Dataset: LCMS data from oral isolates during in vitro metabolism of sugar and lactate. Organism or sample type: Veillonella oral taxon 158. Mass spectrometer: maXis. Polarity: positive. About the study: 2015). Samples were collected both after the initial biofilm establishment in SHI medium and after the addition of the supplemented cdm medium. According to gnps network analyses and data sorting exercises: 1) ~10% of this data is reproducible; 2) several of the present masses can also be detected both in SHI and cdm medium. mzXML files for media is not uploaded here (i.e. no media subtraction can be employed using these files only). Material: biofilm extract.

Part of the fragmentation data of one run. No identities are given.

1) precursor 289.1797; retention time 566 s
287.2394,46 287.1994,44 272.2587,58 270.2298,100 269.2427,44 269.1854,69 255.1390,42 242.2008,48 240.1511,62 232.2060,58 229.1532,42 227.1820,46 213.1590,61 208.9408,46 203.1844,61 201.0906,51 195.1188,52 187.1429,58 185.0971,42 157.0984,50 147.1145,52 145.1002,43 144.0844,43 135.0802,47 128.0635,57 124.1228,67 111.1158,55 93.0678,51

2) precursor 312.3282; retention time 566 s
312.3262,100 310.2022,5 310.1251,9 300.2308,8 298.2066,7 297.1830,9 294.3187,7 291.7183,13 291.2342,9 285.1892,6 280.2035,6 276.9218,7 273.2216,7 271.1630,6 268.2900,7 247.2381,5 237.0254,6 231.1488,6 223.8637,6 211.1167,10 199.1115,6 195.1021,7 189.0864,5 179.0858,7 163.1497,7 156.1395,6 137.0115,9 130.1575,8

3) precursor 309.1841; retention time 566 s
307.2125,90 307.1637,70 300.2314,90 297.7188,94 294.3100,100 289.2177,56 284.2959,55 283.1227,57 272.2800,87 271.2419,72 267.1649,73 265.1017,59 264.0140,85 249.1506,79 243.0905,76 236.1040,60 219.8619,57 210.9449,54 210.1422,60 201.1668,79 171.1356,54 171.0106,62 165.0541,83 152.1418,77 147.1173,54 139.1090,68 134.1081,71 118.9418,59

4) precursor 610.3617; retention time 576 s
610.3596,100 608.3491,37 608.0122,49 602.6891,17 600.6633,18 595.3585,21 582.7999,24 581.6474,19 580.9893,35 580.6704,33 577.6561,17 567.9775,19 567.5697,17 566.3209,17 525.8371,16 419.2254,18 365.1330,58 355.2203,21 351.8735,17 327.1257,16 302.1756,24 298.1827,20 254.1528,27 248.2092,17 157.0860,23 135.0016,16 133.0835,18 124.0772,17

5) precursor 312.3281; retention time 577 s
312.3263,100 310.3182,6 310.2060,6 301.0869,4 294.2996,7 286.1044,9 280.2438,7 273.1759,6 264.0467,8 263.9691,7 259.1476,7 254.9105,4 252.0114,4 251.1275,8 249.0001,10 246.9630,7 243.1311,7 242.9295,5 240.1674,8 208.0617,6 204.9074,6 202.8982,5 189.0866,8 178.9981,6 174.9896,6 172.1187,10 167.1318,6 131.0902,7

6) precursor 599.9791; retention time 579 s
599.9736,100 598.2953,21 597.9718,26 597.8769,13 587.0070,17 580.6498,17 574.0222,13 573.3453,19 570.9698,16 567.3899,13 567.2998,15 566.6569,25 566.3254,39 565.9948,15 560.6736,18 558.6068,15 551.3258,16 542.9512,13 542.3022,15 497.2265,14 475.1985,17 289.1928,14 257.2960,13 215.1251,15 161.0620,18 152.0659,13 147.0789,15 124.0795,15

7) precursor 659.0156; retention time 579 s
657.3627,17 657.0054,15 656.6566,27 632.0353,16 629.3464,19 626.7031,16 625.3238,14 625.0410,17 617.3667,17 616.2036,21 613.6488,15 585.6335,19 581.1823,15 539.9272,17 504.1914,18 451.2371,18 401.0974,15 390.2547,16 372.1642,20 367.1466,16 366.1396,20 365.1367,100 339.1979,18 321.1637,21 261.1410,16 221.1329,15 195.0690,14 189.0483,18

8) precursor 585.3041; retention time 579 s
585.2985,100 583.6306,24 565.9970,23 564.3221,16 557.3610,17 551.3233,23 541.6126,15 528.6112,15 519.3044,17 514.9553,16 512.5915,16 500.2666,15 451.2355,15 380.2278,15 359.2175,15 281.2008,15 278.1720,14 265.1538,19 257.1523,15 254.1390,15 243.1560,16 235.7956,15 213.7699,18 207.0496,15 188.1000,16 172.1161,14 166.0888,17 102.0730,15

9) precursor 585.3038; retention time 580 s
585.2980,100 583.6259,18 583.3007,23 581.4943,13 571.6354,12 566.3338,13 565.1830,12 564.6627,14 563.0323,13 560.3250,14 559.1902,12 551.9933,20 551.3229,12 541.9408,12 541.2629,13 536.9856,22 528.8035,12 526.6012,13 471.2027,11 428.2136,13 407.2148,12 221.1411,11 218.0981,12 199.1286,13 173.1202,13 147.0330,11 124.0773,13 105.0603,14

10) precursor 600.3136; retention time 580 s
600.3083,100 598.6315,24 598.3085,33 598.1230,18 597.9717,22 597.6288,18 596.6610,20 580.6730,21 580.0123,24 566.9871,19 566.6640,22 566.3171,21 566.2764,26 565.9823,20 555.9477,19 551.3212,20 465.2942,18 371.1615,24 365.1346,42 335.2640,20 320.1766,19 309.1939,22 308.0681,18 293.1321,19 265.1506,24 248.2063,18 202.9493,20 177.1115,20

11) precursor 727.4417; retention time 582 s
727.4310,100 724.8450,9 711.3016,9 703.4308,8 701.2684,8 691.8455,9 691.4739,9 690.8557,9 688.0242,10 683.9019,13 680.3823,9 648.9429,9 622.0300,8 589.5468,15 579.3317,9 554.3063,8 535.6259,8 405.9586,8 401.2687,10 385.1838,10 383.1083,17 382.1105,23 381.4044,9 381.1106,13 365.1365,27 177.1099,10 166.0914,12 149.0938,8

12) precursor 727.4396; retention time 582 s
727.4357,100 725.8438,9 725.4516,9 724.9355,19 698.0831,8 691.3793,14 684.9109,8 684.4307,12 683.8972,10 664.8823,9 661.3922,9 539.2842,8 450.2675,17 447.0091,9 423.2896,8 417.1335,8 388.2754,9 387.2542,13 383.1179,16 382.1103,13 381.1043,10 365.1343,36 309.1831,9 254.1356,9 147.0788,11 133.0846,9 122.0637,9 102.0689,10

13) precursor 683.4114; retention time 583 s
683.4074,37 681.4314,6 680.3652,4 673.9343,5 655.7130,4 654.3925,3 653.7372,4 647.3161,4 640.8836,4 639.3738,5 566.6644,3 398.2404,4 397.2442,3 367.1423,6 366.1379,19 365.2244,4 365.1343,100 344.2288,4 343.2289,11 342.2090,8 341.2076,40 326.2048,5 322.2129,3 243.1496,4 199.1228,4 177.1123,3 134.0875,3 133.0892,4

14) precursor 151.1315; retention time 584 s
151.1302,35 136.1076,12 135.1044,100 134.0963,29 122.0971,6 120.0808,13

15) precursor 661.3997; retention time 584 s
661.3920,54 659.4269,7 659.3478,9 658.3604,5 650.4185,4 637.3292,5 627.6445,5 614.9908,5 382.9122,5 380.9264,14 367.2457,5 366.1390,10 365.9137,4 365.1346,100 364.9114,9 363.9166,12 362.9131,57 359.2196,5 342.2106,27 341.2078,64 333.7131,4 322.9706,7 312.3265,5 259.1538,5 243.1433,5 230.9129,5 135.0016,6 105.0582,4

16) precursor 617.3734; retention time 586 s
617.3666,100 615.3986,11 615.3289,11 614.9774,11 614.8854,28 614.8370,11 614.6462,12 614.3115,11 606.8883,12 588.0147,11 557.9990,12 557.1569,10 540.0031,30 537.3080,13 509.8643,10 375.9707,11 351.9593,13 341.2087,14 322.9764,16 319.2209,13 317.2130,13 316.2251,10 315.1878,11 313.2085,18 297.2212,10 221.1357,11 172.1138,11 124.0860,12

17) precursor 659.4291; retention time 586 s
659.4283,8 657.6153,7 657.3601,10 637.3193,7 624.8281,7 616.1682,7 614.9851,14 516.8036,6 437.2298,6 380.9245,27 371.0820,7 366.1508,7 365.1278,11 364.9012,8 363.9110,14 362.9137,100 359.2177,13 357.2142,8 357.1811,9 355.0651,7 342.2121,23 341.2077,80 339.1925,6 319.2262,7 291.2404,6 284.1350,8 184.0721,7 134.9993,7

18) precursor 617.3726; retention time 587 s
617.3657,100 615.6677,9 615.4197,9 615.3110,11 614.9646,9 614.6497,8 614.3636,11 570.6368,8 558.0008,8 557.1454,13 470.0454,11 457.9753,11 448.8246,9 416.0735,8 325.2180,8 324.9732,9 322.9748,12 321.2599,9 317.1956,9 315.2311,16 314.2239,12 293.9400,8 291.2286,8 244.1593,9 177.1231,11 174.1087,9 165.0849,9 135.0849,9

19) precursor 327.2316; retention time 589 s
327.2293,100 325.2106,29 325.1518,5 311.8169,4 310.3084,3 307.2057,4 302.1583,3 298.1656,5 288.1985,3 286.3164,4 285.1793,4 282.2845,4 276.9650,4 267.1667,3 264.1501,6 259.9073,3 212.0008,4 209.1366,4 199.1538,4 198.1356,3 196.8826,4 165.1105,4 158.1079,3 156.9763,3 153.0540,4 137.0116,10 116.9706,4 113.0289,4

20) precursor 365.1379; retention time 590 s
365.1368,100 363.2123,5 348.2857,9 334.1715,7 327.2277,26 327.1617,5 325.2116,21 323.1975,11 322.9766,13 320.2333,5 315.6768,6 310.1638,6 299.0735,5 291.2235,6 288.2458,5 287.2190,5 277.2234,6 269.9454,5 249.9178,5 246.9911,6 243.0985,5 226.0129,6 222.9090,5 221.9978,6 192.1502,6 191.1391,6 167.0777,5 107.0833,7

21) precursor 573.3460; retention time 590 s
573.3401,100 571.3151,11 570.8364,13 570.6843,14 563.8586,12 560.6827,11 551.6654,11 543.4148,11 543.2524,12 538.2081,11 515.7502,18 487.9462,15 487.2827,11 486.3693,11 479.1892,11 426.3251,16 417.2962,12 333.7060,11 317.1531,12 287.6852,11 279.9039,11 274.0863,12 271.1566,13 269.1384,12 251.1148,13 247.2038,11 221.1328,11 218.0980,13

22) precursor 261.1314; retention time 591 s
261.1306,100 259.2906,9 259.2341,8 253.8915,11 241.2666,10 241.1677,10 237.0257,10 225.1551,11 223.0726,8 215.0550,8 203.1421,10 199.1483,8 199.1146,8 196.0932,10 189.1687,5 176.9802,8 175.9254,8 171.1904,5 160.9888,4 151.1469,9

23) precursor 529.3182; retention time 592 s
529.3143,100 527.3403,11 527.2620,13 526.9376,13 508.3915,11 495.1206,10 491.3284,10 478.1530,13 431.1712,10 404.8566,12 394.0853,16 364.9127,13 353.2188,11 349.0718,11 339.1669,16 317.1779,14 301.1801,13 290.1479,11 281.0972,12 259.1507,14 242.2846,12 214.9295,11 211.1070,11 188.0999,13 138.0619,12 133.1053,11 104.0063,11 93.0718,14

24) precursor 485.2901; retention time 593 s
485.2879,100 483.7789,12 467.3741,13 465.1480,14 457.0583,14 443.1873,13 442.1934,14 439.1505,12 437.3007,17 437.1899,14 424.1718,12 424.1132,13 419.1742,12 418.9851,13 415.1890,13 407.0861,14 401.1770,15 393.2206,15 393.1890,14 376.9439,12 332.0285,15 331.1841,13 316.9972,15 219.0336,13 216.0689,17 212.9733,12 200.0564,18 159.0778,12

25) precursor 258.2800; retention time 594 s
258.2785,100 256.2626,12 239.1321,8 227.0733,9 215.9226,10 200.0001,8 193.0091,11 183.1219,7 173.1751,10 159.1205,10 159.0076,8 143.8839,11 143.0876,11 135.0803,10 127.8857,7

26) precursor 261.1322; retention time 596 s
261.1301,100 259.2774,10 259.1703,11 259.0836,7 259.0067,8 255.0328,7 245.1275,7 244.0879,8 238.9415,10 237.1176,7 235.9515,8 230.9465,10 226.0879,14 215.9785,8 199.0977,10 199.0219,6 198.9883,13 188.0181,8 172.1187,4 167.0959,12 157.1036,13 149.1303,11 134.9971,8 134.9393,13 96.9318,5

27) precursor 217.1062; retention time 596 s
217.1035,100 211.8625,7 201.1671,6 196.9888,11 195.2274,11 184.1091,12 173.0076,8 170.1089,8 167.9923,5 161.1328,10 158.9223,8 156.8916,10 137.0606,10 134.9994,8 132.9630,12 129.9919,11 122.0176,8 115.9655,10 105.9577,12

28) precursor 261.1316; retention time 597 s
261.1292,100 259.2814,30 259.1092,12 258.9170,8 247.9398,7 237.0257,11 222.1847,7 218.0452,12 197.9173,7 196.9609,14 179.9579,13 165.1643,10 155.9756,15 152.1027,12 149.0258,12 137.0582,14 91.0515,11

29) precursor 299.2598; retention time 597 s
297.1803,57 282.2500,47 281.0573,44 279.2352,55 277.1672,58 273.2187,54 266.1334,44 265.2252,49 258.2802,100 258.2441,52 258.1970,46 255.2188,87 247.0037,48 245.1524,47 241.8296,56 241.1588,44 240.1797,51 237.0686,57 229.0992,43 219.9477,47 205.1212,46 184.0712,42 182.1565,45 173.0992,59 167.9923,41 165.9781,54 156.1497,57 145.0992,58

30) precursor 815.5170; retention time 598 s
815.5128,100 813.9005,9 813.6856,29 813.5883,7 813.0150,7 812.4209,8 795.7098,8 775.2956,6 726.8043,8 662.8008,8 616.6102,7 600.9123,9 596.8213,12 524.3461,10 474.9208,7 449.3308,7 365.1360,15 360.0553,6 320.9854,9 302.0996,7 226.9564,8 222.1788,7 208.9756,8 195.9483,8 186.0747,7 185.0743,7 184.0741,72 136.9720,8

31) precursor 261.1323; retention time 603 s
261.1303,100 259.2776,12 259.2434,14 259.1667,9 237.0310,13 229.1051,10 219.9447,7 216.9562,10 214.1038,11 207.1068,13 205.0869,11 203.1351,9 203.0768,10 191.0235,9 178.0859,10 151.1151,10 151.0319,11 145.1011,11 134.0783,9 100.9981,9

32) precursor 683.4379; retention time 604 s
683.4329,100 637.8021,2 634.9254,1 588.5653,2 533.2105,1 467.2107,1 433.2649,1 394.9392,1 381.3497,3 381.1985,1 380.3530,5 379.1544,2 375.2505,3 369.2214,1 365.1408,2 362.2489,1 350.0096,1 347.2783,2 341.2447,1 328.2278,3 327.2262,6 261.1184,2 260.1288,1 259.1123,1 218.0745,1 199.0995,3 171.0629,1 155.0672,1

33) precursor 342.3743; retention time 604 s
342.3721,100 340.1060,4 332.2099,4 325.2029,4 324.3340,4 320.7180,3 310.3120,3 309.2323,6 304.1751,4 302.2553,5 295.2005,4 285.8923,4 283.1665,4 280.1838,3 252.1472,4 233.1291,4 230.2409,4 216.9269,3 214.2473,5 211.1475,5 204.0960,5 186.0910,3 175.1844,3 174.1824,8 163.0736,4 156.1748,4 130.0645,4 105.0379,4

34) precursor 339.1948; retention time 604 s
339.1918,100 337.2724,20 337.1761,13 337.1002,18 323.9838,9 321.3206,10 321.1779,11 319.2299,11 310.3232,11 310.3029,10 300.2035,10 287.7495,13 283.1631,10 281.2520,9 281.1874,12 273.0575,11 272.9753,10 257.2385,9 254.9454,13 230.2392,10 228.2325,11 219.1044,12 207.9834,14 174.1861,9 170.1894,11 164.9444,14 156.1761,10 147.0692,10

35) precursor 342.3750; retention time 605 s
342.3719,100 340.2262,5 340.1990,8 333.1864,7 332.1882,5 325.2244,6 325.1491,5 324.3600,7 313.1714,6 310.3019,8 299.1665,6 298.3444,5 267.0204,6 261.1023,6 253.2482,5 251.1118,6 230.2524,11 212.2392,11 199.0724,5 183.0116,6 175.1870,5 175.1502,5 174.1781,5 164.0765,5 163.0787,6 156.1718,5 143.0877,5 105.0317,6

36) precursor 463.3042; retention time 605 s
463.3022,100 461.2711,11 459.8495,6 445.7353,8 444.5428,6 443.1718,7 434.1353,6 420.1878,6 395.1845,7 392.3923,8 373.9246,7 353.4359,7 345.2378,6 337.1578,14 328.2246,10 327.1654,6 326.2301,6 325.2150,5 297.1219,6 293.2172,6 293.1286,7 212.1464,7 203.9087,7 199.1089,6 198.0796,6 171.0615,6 127.0395,7 90.9775,5

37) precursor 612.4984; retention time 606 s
585.6768,5 568.3620,5 451.8190,5 366.2560,6 347.0669,5 345.2342,5 339.2000,6 329.2303,5 328.2329,14 327.2287,100 326.2141,9 325.2121,23 324.2321,6 321.1422,5 313.2383,7 313.2066,5 309.2571,6 309.1798,7 308.2570,22 307.2547,7 287.1826,6 273.1858,5 256.8747,6 238.1484,5 225.1999,5 209.9751,6 189.9551,5 185.1339,6

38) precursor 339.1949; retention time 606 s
339.1917,100 337.2696,41 337.1723,8 324.3565,8 322.3095,10 321.2207,11 310.3072,9 302.1307,10 299.2011,9 298.3650,8 297.1870,10 296.2135,8 292.2332,8 281.2508,12 278.1620,9 277.2301,11 277.1108,8 272.0783,11 271.2026,9 253.0518,11 233.1625,8 230.2453,12 223.1380,11 187.0669,10 179.1445,9 158.9700,10 135.0017,8 130.0668,9

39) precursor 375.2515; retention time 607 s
375.2473,100 373.3515,10 373.2323,9 373.0170,9 353.1180,8 341.2153,9 334.1826,8 330.1745,8 323.2249,11 319.1695,10 317.2099,8 303.1209,10 296.2291,14 285.1122,11 274.1603,13 270.9634,9 256.0015,10 255.1743,8 247.0850,10 240.9730,10 239.1722,10 213.1651,11 157.0587,8 156.1372,8 148.0047,10 131.0902,9 120.0929,9 101.9464,9

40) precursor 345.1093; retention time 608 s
345.1061,100 343.4246,1 343.3742,3 343.2257,7 342.4074,1 327.1943,1 305.1131,1 300.1553,1 299.2010,1 294.8280,1 291.1693,1 259.1636,1 249.9054,1 246.9193,1 238.8307,1 231.2592,1 225.0387,1 218.9719,1 213.2348,1 205.9314,1 205.1553,1 164.0842,1 163.0762,1 159.1171,1 156.1387,15 136.9324,1 115.1461,1 105.0746,1

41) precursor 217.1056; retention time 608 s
217.1051,100 215.1514,6 209.0562,13 207.9785,10 205.9389,17 201.0175,7 199.1090,10 190.9741,10 181.0729,10 174.9869,7 169.9039,10 165.0682,10 160.9888,11 156.0005,10 149.1303,7 140.9177,10 135.1197,9 129.9828,12 128.9864,10 119.0917,6 96.9533,7

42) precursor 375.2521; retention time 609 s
375.2502,100 373.2977,10 373.2515,13 364.2479,8 357.3641,13 352.0231,8 342.6618,12 342.1738,12 333.2628,8 332.2535,11 332.1955,13 326.3452,11 318.1748,14 312.8792,8 310.0518,9 300.0588,10 288.9120,10 288.8680,9 279.2352,9 268.7991,12 259.9813,9 247.2133,12 237.0962,9 235.2367,10 225.9502,9 196.8966,10 177.0941,14 157.0981,13

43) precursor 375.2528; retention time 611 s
375.2501,100 373.2421,4 373.2045,5 358.2112,4 354.8779,5 352.2136,4 352.0978,4 347.0522,4 342.1608,4 341.6714,4 341.1823,5 338.1234,5 337.2347,4 335.9896,4 332.8705,4 331.2133,4 330.7390,5 323.0747,5 311.8944,4 289.1404,4 288.1751,6 255.1330,4 249.1101,4 238.1638,4 237.9980,7 186.0639,5 165.1260,5 155.1466,6

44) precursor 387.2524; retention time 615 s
387.2479,100 385.3463,11 361.9347,11 357.2220,11 344.2217,13 337.2749,10 328.2260,17 327.2343,24 325.2174,12 301.1457,11 282.9422,13 282.1160,14 275.9328,13 275.0970,12 270.2792,21 269.2757,10 267.0921,14 255.2509,10 254.2437,11 253.0108,13 242.9295,11 221.1299,11 206.1286,12 185.1312,11 184.9417,10 183.0951,12 112.9930,13 100.0742,12

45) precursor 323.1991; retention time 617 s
323.2009,100 321.1778,22 308.0679,25 303.2005,31 299.0838,34 291.1454,30 290.2021,39 289.2435,24 287.2432,30 285.2130,23 281.1840,29 281.1372,25 265.2542,21 257.2256,25 239.1075,34 215.1776,27 205.2066,21 197.9172,21 189.1249,27 172.1129,23 167.1035,32 156.1344,22 147.1174,28 137.1374,22 136.1208,25 135.0780,35 125.0011,21 109.0995,27

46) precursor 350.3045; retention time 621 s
350.3036,100 348.2310,10 348.1022,6 336.2048,12 333.2047,11 331.2712,9 329.2170,14 321.2458,10 311.2375,6 308.2114,11 304.7169,14 303.2319,6 301.1837,14 291.0981,9 274.2658,9 271.2191,8 265.0793,12 261.1089,12 250.9479,8 249.0724,8 236.0585,10 203.1365,10 192.0014,7 191.1365,8 183.9471,11 174.0300,9 167.9923,12 111.0782,10

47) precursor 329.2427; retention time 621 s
329.2396,12 327.2298,100 311.3144,7 310.3094,24 310.1886,3 114.0915,3

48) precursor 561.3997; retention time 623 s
561.3977,100 539.2153,9 495.2979,8 489.9840,10 459.1628,15 439.0005,8 436.9305,10 426.3089,13 424.3839,11 404.1163,11 402.8651,9 388.0170,12 387.9464,12 386.1884,9 374.0864,13 359.2477,11 359.2024,9 356.8150,9 329.1339,12 323.1999,10 319.9024,11 318.9278,8 298.9669,11 280.0672,8 270.3185,8 209.1224,14 201.9441,9 109.1028,12

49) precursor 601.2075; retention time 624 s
601.2037,100 584.3965,9 582.2911,11 546.3557,11 540.2927,10 531.8420,9 526.1569,10 497.3774,10 490.8787,8 472.9409,11 461.3104,9 446.8495,10 421.0369,9 402.8690,10 382.2562,10 381.0966,18 328.2324,10 325.1815,11 291.1897,10 287.2366,8 281.6916,12 261.1153,10 233.0753,18 222.7903,12 162.9212,9 144.1037,11 133.1076,11 111.1201,9

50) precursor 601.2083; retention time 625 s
601.2054,100 573.3026,13 573.1406,11 559.1526,11 532.4114,10 527.7652,11 472.3137,11 461.9604,14 382.0880,15 381.0924,28 345.9113,13 330.9743,11 329.2423,11 327.2304,11 325.2318,13 308.9840,11 308.8756,12 305.2487,12 303.1314,10 297.2490,11 290.9861,11 286.0608,10 233.0771,54 219.9773,12 195.9512,10 163.0763,11 158.0355,11 105.0400,14

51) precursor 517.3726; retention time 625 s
517.3705,100 515.3638,6 514.4227,7 514.3414,7 492.2202,7 481.8551,6 478.2969,7 478.0445,7 477.3355,10 474.2967,5 434.7453,7 433.9904,7 427.2793,6 409.8900,5 391.2108,8 347.2525,6 344.2513,5 335.8693,6 327.2232,5 291.9272,7 269.9195,6 269.1843,5 252.1505,7 240.0349,7 237.1821,6 232.9166,8 187.1487,6 104.1058,6
